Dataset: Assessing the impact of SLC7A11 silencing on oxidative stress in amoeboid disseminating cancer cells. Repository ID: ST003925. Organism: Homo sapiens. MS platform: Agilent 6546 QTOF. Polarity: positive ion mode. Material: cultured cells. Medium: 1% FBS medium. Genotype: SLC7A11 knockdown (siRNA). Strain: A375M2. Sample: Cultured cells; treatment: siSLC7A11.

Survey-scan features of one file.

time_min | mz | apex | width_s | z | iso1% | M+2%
0.79 | 198.952 | 1.3e5 | 58 | - | - | -
0.82 | 372.870 | 2.7e4 | 74 | - | - | -
0.89 | 922.005 | 3.4e4 | 83 | - | - | -
0.91 | 176.979 | 2.4e4 | 33 | - | - | -
0.96 | 374.915 | 3.9e4 | 28 | - | - | -
1.16 | 121.050 | 4.1e4 | 110 | - | - | -
1.16 | 588.823 | 3.2e4 | 85 | - | - | -
1.36 | 220.934 | 3.5e4 | 120 | - | - | -
1.41 | 412.861 | 4.3e4 | 109 | - | - | -
2.42 | 236.899 | 4.4e4 | 79 | - | - | -
2.46 | 428.827 | 3.9e4 | 97 | - | - | -
2.76 | 146.164 | 1.0e5 | 16 | 1 | 10 | -
2.76 | 396.873 | 3.2e4 | 11 | 1 | 32 | 11
2.79 | 180.929 | 1.0e5 | 12 | 1 | 17 | 15
2.81 | 198.940 | 1.5e5 | 13 | 1 | 18 | 17
2.81 | 102.942 | 4.0e4 | 13 | - | - | -
2.82 | 239.966 | 7.0e4 | 12 | 1 | 18 | 15
2.86 | 110.008 | 7.1e4 | 12 | - | - | -
2.86 | 266.914 | 6.4e4 | 11 | 1 | 28 | 33
2.86 | 110.958 | 5.3e4 | 11 | - | - | -
2.87 | 182.962 | 5.9e4 | 10 | - | - | -
2.91 | 406.947 | 2.6e4 | 3 | - | - | -
2.92 | 129.138 | 7.7e5 | 5 | 1 | 8 | -
2.92 | 112.112 | 5.1e5 | 6 | 1 | 9 | -
2.92 | 203.222 | 2.7e5 | 5 | 1 | 14 | -
2.97 | 226.950 | 1.4e5 | 5 | 1 | 5 | 2
2.97 | 430.912 | 4.1e4 | 5 | 1 | 10 | -
2.97 | 286.880 | 3.9e4 | 5 | - | - | -
2.97 | 770.847 | 3.8e4 | 4 | 1 | 12 | -
2.97 | 702.860 | 3.6e4 | 4 | - | - | -
2.97 | 362.925 | 3.3e4 | 5 | - | - | -
2.97 | 838.835 | 3.0e4 | 5 | 1 | 20 | -
2.97 | 354.867 | 3.0e4 | 5 | - | - | -
2.97 | 566.885 | 2.8e4 | 5 | - | - | -
2.97 | 158.963 | 2.7e4 | 6 | - | - | -
2.97 | 498.899 | 2.7e4 | 5 | - | - | -
2.97 | 634.873 | 2.7e4 | 4 | - | - | -
2.97 | 490.841 | 2.6e4 | 5 | - | - | -
2.97 | 242.924 | 2.5e4 | 5 | - | - | -
3.01 | 186.911 | 7.7e4 | 4 | - | - | -
3.01 | 254.898 | 3.5e4 | 4 | - | - | -
3.01 | 322.885 | 3.1e4 | 4 | - | - | -
3.02 | 164.929 | 7.3e4 | 4 | - | - | -
3.21 | 280.091 | 1.6e5 | 6 | 1 | 12 | 2
3.21 | 221.017 | 8.1e4 | 6 | 1 | 8 | -
3.21 | 537.193 | 4.2e4 | 4 | 1 | 18 | -
3.21 | 164.929 | 4.0e4 | 16 | - | - | -
3.23 | 258.109 | 7.3e5 | 8 | 1 | 10 | 2
3.23 | 184.072 | 1.4e5 | 10 | 1 | 7 | -
3.23 | 124.999 | 9.9e4 | 9 | 1 | 3 | -
3.23 | 166.062 | 4.2e4 | 9 | 1 | 8 | -
3.24 | 104.106 | 5.9e5 | 8 | 1 | 6 | -
3.28 | 214.005 | 8.1e4 | 6 | 1 | 7 | 2
3.28 | 192.023 | 3.2e4 | 6 | 1 | 7 | -
3.31 | 118.086 | 9.1e4 | 6 | 1 | 6 | -
3.36 | 137.070 | 7.0e5 | 6 | 1 | 8 | -
3.38 | 162.112 | 7.6e5 | 7 | 1 | 8 | 1
3.38 | 103.038 | 1.3e5 | 7 | 1 | 4 | -
3.38 | 102.091 | 9.9e4 | 7 | 1 | 7 | -
3.39 | 354.076 | 4.2e4 | 5 | 1 | 18 | -
3.41 | 332.094 | 6.0e4 | 6 | 1 | 13 | 4
3.43 | 122.071 | 2.1e5 | 5 | 1 | 7 | -
3.43 | 144.047 | 7.3e4 | 5 | - | - | -
3.43 | 136.061 | 2.6e4 | 5 | - | - | -
3.44 | 529.983 | 1.7e5 | 6 | 1 | 15 | 4
3.44 | 551.965 | 1.3e5 | 7 | 1 | 15 | 5
3.44 | 508.001 | 1.2e5 | 5 | 1 | 14 | 4
3.46 | 573.946 | 7.1e4 | 7 | 1 | 13 | 6
3.46 | 595.928 | 3.7e4 | 8 | 1 | 13 | -
3.48 | 132.076 | 9.4e5 | 5 | 1 | 5 | 1
3.48 | 114.066 | 4.6e4 | 7 | 1 | 9 | -
3.49 | 154.058 | 5.1e4 | 4 | - | - | -
3.49 | 136.047 | 4.1e4 | 4 | - | - | -
3.51 | 116.070 | 2.8e4 | 6 | - | - | -
3.53 | 146.117 | 7.1e4 | 4 | 1 | 9 | -
3.54 | 271.212 | 5.1e5 | 6 | 1 | 16 | 2
3.54 | 254.185 | 1.6e5 | 6 | 1 | 17 | 2
3.54 | 197.128 | 1.1e5 | 7 | 1 | 12 | -
3.54 | 428.035 | 5.4e4 | 5 | 1 | 13 | -
3.54 | 112.112 | 5.4e4 | 7 | 1 | 9 | -
3.54 | 450.017 | 4.8e4 | 5 | 1 | 12 | -
3.54 | 112.050 | 4.0e4 | 5 | - | - | -
3.54 | 183.112 | 3.4e4 | 6 | - | - | -
3.54 | 346.040 | 3.4e4 | 5 | - | - | -
3.54 | 200.138 | 3.0e4 | 6 | 1 | 18 | -
3.54 | 155.081 | 3.0e4 | 6 | - | - | -
3.54 | 369.248 | 2.9e4 | 5 | 1 | 17 | -
3.54 | 471.999 | 2.4e4 | 5 | 1 | 20 | -
3.56 | 396.259 | 2.5e5 | 5 | 1 | 24 | 3
3.56 | 664.114 | 1.8e5 | 4 | 1 | 27 | 7
3.56 | 328.269 | 1.6e5 | 6 | 1 | 23 | -
3.56 | 686.095 | 8.9e4 | 5 | 1 | 32 | 8
3.56 | 136.061 | 6.8e4 | 5 | - | - | -
3.56 | 453.317 | 6.7e4 | 6 | 1 | 34 | 5
3.56 | 564.048 | 5.6e4 | 4 | 1 | 19 | -
3.56 | 129.138 | 5.6e4 | 7 | 1 | 7 | -
3.56 | 123.055 | 5.1e4 | 4 | 1 | 11 | -
3.56 | 586.030 | 4.7e4 | 6 | 1 | 22 | -
3.56 | 484.275 | 4.5e4 | 5 | 1 | 26 | -
3.56 | 340.269 | 4.2e4 | 5 | 1 | 16 | -
3.56 | 160.133 | 3.9e4 | 5 | - | - | -
3.56 | 567.959 | 3.8e4 | 8 | 1 | 18 | 6
3.56 | 545.977 | 3.5e4 | 8 | 1 | 14 | 6
3.56 | 348.069 | 3.1e4 | 5 | - | - | -
3.56 | 708.077 | 3.1e4 | 4 | 1 | 34 | 9
3.56 | 542.066 | 2.5e4 | 4 | 1 | 20 | -
3.59 | 204.122 | 5.3e5 | 6 | 1 | 11 | 1
3.59 | 144.101 | 9.2e4 | 6 | 1 | 8 | -
3.59 | 145.049 | 7.0e4 | 6 | 1 | 7 | -
3.61 | 283.211 | 5.2e4 | 6 | 1 | 17 | -
3.63 | 202.179 | 2.8e4 | 5 | 1 | 16 | -
3.63 | 164.929 | 2.7e4 | 12 | - | - | -
3.68 | 124.075 | 7.0e4 | 8 | 1 | 10 | -
3.69 | 152.070 | 2.6e5 | 8 | 1 | 11 | 1
3.69 | 134.059 | 1.6e5 | 8 | 1 | 11 | -
3.69 | 241.153 | 3.8e4 | 9 | 1 | 13 | -
3.69 | 170.080 | 3.5e4 | 7 | 1 | 10 | -
3.71 | 242.916 | 3.9e4 | 34 | - | - | -
3.76 | 300.165 | 1.3e5 | 8 | 1 | 17 | 2
3.81 | 258.109 | 7.8e4 | 20 | 1 | 10 | 3
3.81 | 184.073 | 2.8e4 | 20 | - | - | -
4.04 | 118.920 | 4.8e4 | 29 | - | - | -
4.08 | 236.899 | 3.7e4 | 24 | - | - | -
4.14 | 220.934 | 5.0e4 | 78 | - | - | -
4.14 | 220.018 | 2.6e4 | 5 | - | - | -
4.16 | 154.964 | 9.7e4 | 5 | - | - | -
4.16 | 198.036 | 8.6e4 | 5 | 1 | 10 | -
4.16 | 270.975 | 6.2e4 | 5 | - | - | -
4.16 | 110.975 | 5.4e4 | 6 | - | - | -
4.16 | 330.928 | 4.3e4 | 6 | - | - | -
4.16 | 123.055 | 3.6e4 | 5 | - | - | -
4.18 | 152.070 | 3.0e5 | 5 | 1 | 10 | -
4.18 | 134.059 | 1.5e5 | 5 | 1 | 9 | -
4.18 | 133.031 | 1.0e5 | 4 | 1 | 7 | 5
4.18 | 150.058 | 8.7e4 | 5 | 1 | 7 | 8
4.18 | 104.052 | 8.1e4 | 4 | - | - | -
4.18 | 215.015 | 7.5e4 | 4 | 1 | 8 | 17
4.18 | 198.952 | 7.1e4 | 14 | 1 | 3 | -
4.18 | 204.122 | 6.9e4 | 5 | 1 | 8 | -
4.18 | 124.075 | 5.8e4 | 5 | - | - | -
4.18 | 170.080 | 5.0e4 | 5 | - | - | -
4.18 | 102.054 | 4.9e4 | 5 | - | - | -
4.18 | 346.991 | 3.7e4 | 4 | 1 | 15 | -
4.18 | 169.096 | 3.7e4 | 7 | 1 | 15 | -
4.18 | 406.943 | 3.2e4 | 5 | - | - | -
4.18 | 236.997 | 2.7e4 | 5 | - | - | -
4.19 | 300.165 | 5.5e5 | 5 | 1 | 14 | 2
4.19 | 130.049 | 8.1e4 | 5 | 1 | 6 | -
4.19 | 195.112 | 6.6e4 | 5 | 1 | 12 | -
4.19 | 241.153 | 4.5e4 | 5 | 1 | 18 | -
4.19 | 284.006 | 3.1e4 | 4 | - | - | -
4.19 | 481.041 | 2.8e4 | 4 | - | - | -
4.21 | 273.050 | 2.4e5 | 6 | 1 | 10 | 6
4.21 | 251.068 | 2.1e5 | 6 | 1 | 11 | 6
4.21 | 295.032 | 1.4e5 | 7 | 1 | 14 | 6
4.21 | 152.037 | 5.6e4 | 7 | 1 | 9 | 8
4.21 | 464.978 | 5.4e4 | 6 | 1 | 13 | 9
4.23 | 289.015 | 1.1e5 | 7 | 1 | 11 | 6
4.23 | 348.121 | 3.4e4 | 6 | 1 | 18 | -
4.23 | 486.960 | 2.6e4 | 6 | 1 | 14 | -
4.24 | 155.081 | 7.4e5 | 7 | 1 | 8 | 4
4.24 | 126.054 | 3.4e5 | 7 | 1 | 8 | 1
4.24 | 113.070 | 8.3e4 | 8 | 1 | 11 | 6
4.24 | 201.086 | 7.4e4 | 6 | 1 | 10 | -
4.24 | 223.069 | 7.2e4 | 5 | 1 | 14 | -
4.26 | 171.112 | 1.4e5 | 9 | 1 | 11 | -
4.26 | 129.102 | 5.1e4 | 9 | 1 | 8 | -
4.36 | 344.057 | 1.8e5 | 12 | 1 | 18 | 4
4.51 | 182.080 | 3.9e4 | 22 | 1 | 13 | -
4.53 | 165.054 | 6.2e4 | 24 | 1 | 12 | -
4.56 | 136.075 | 2.5e5 | 22 | 1 | 12 | 1
4.56 | 119.049 | 8.0e4 | 24 | - | - | -
4.58 | 123.043 | 1.6e5 | 22 | 1 | 8 | 1
4.59 | 185.091 | 4.3e4 | 26 | 1 | 12 | -
4.63 | 147.043 | 3.7e4 | 23 | - | - | -
4.84 | 236.899 | 4.3e4 | 230 | - | - | -
5.01 | 412.861 | 3.3e4 | 190 | 1 | 8 | -
5.19 | 204.122 | 7.3e4 | 9 | 1 | 13 | -
5.34 | 330.928 | 3.7e4 | 13 | 1 | 11 | -
5.54 | 196.907 | 1.3e5 | 230 | - | - | -
5.61 | 428.827 | 3.3e4 | 170 | - | - | -
5.78 | 289.015 | 2.6e4 | 13 | - | - | -
5.86 | 390.880 | 6.9e4 | 222 | - | - | -
5.88 | 198.940 | 2.9e4 | 151 | - | - | -
6.06 | 155.081 | 7.8e4 | 12 | 1 | 10 | 6
6.08 | 209.091 | 8.1e4 | 79 | - | - | -
6.09 | 126.054 | 6.6e4 | 37 | 1 | 9 | -
6.11 | 226.118 | 2.6e4 | 75 | - | - | -
6.13 | 294.105 | 1.1e5 | 71 | 1 | 15 | 3
6.16 | 272.123 | 6.2e4 | 76 | - | - | -
6.51 | 171.112 | 3.1e4 | 12 | - | - | -
6.58 | 158.960 | 8.1e4 | 231 | - | - | -
6.64 | 176.970 | 7.1e4 | 146 | - | - | -
6.66 | 136.061 | 3.0e4 | 27 | 1 | 9 | -
6.74 | 152.070 | 1.7e5 | 5 | 1 | 11 | -
6.74 | 134.059 | 6.8e4 | 5 | 1 | 11 | -
6.74 | 185.091 | 3.7e4 | 7 | 1 | 11 | -
6.74 | 124.075 | 2.9e4 | 5 | 1 | 10 | -
6.76 | 170.080 | 5.3e4 | 5 | 1 | 9 | -
6.83 | 281.123 | 3.1e5 | 13 | 1 | 17 | 2
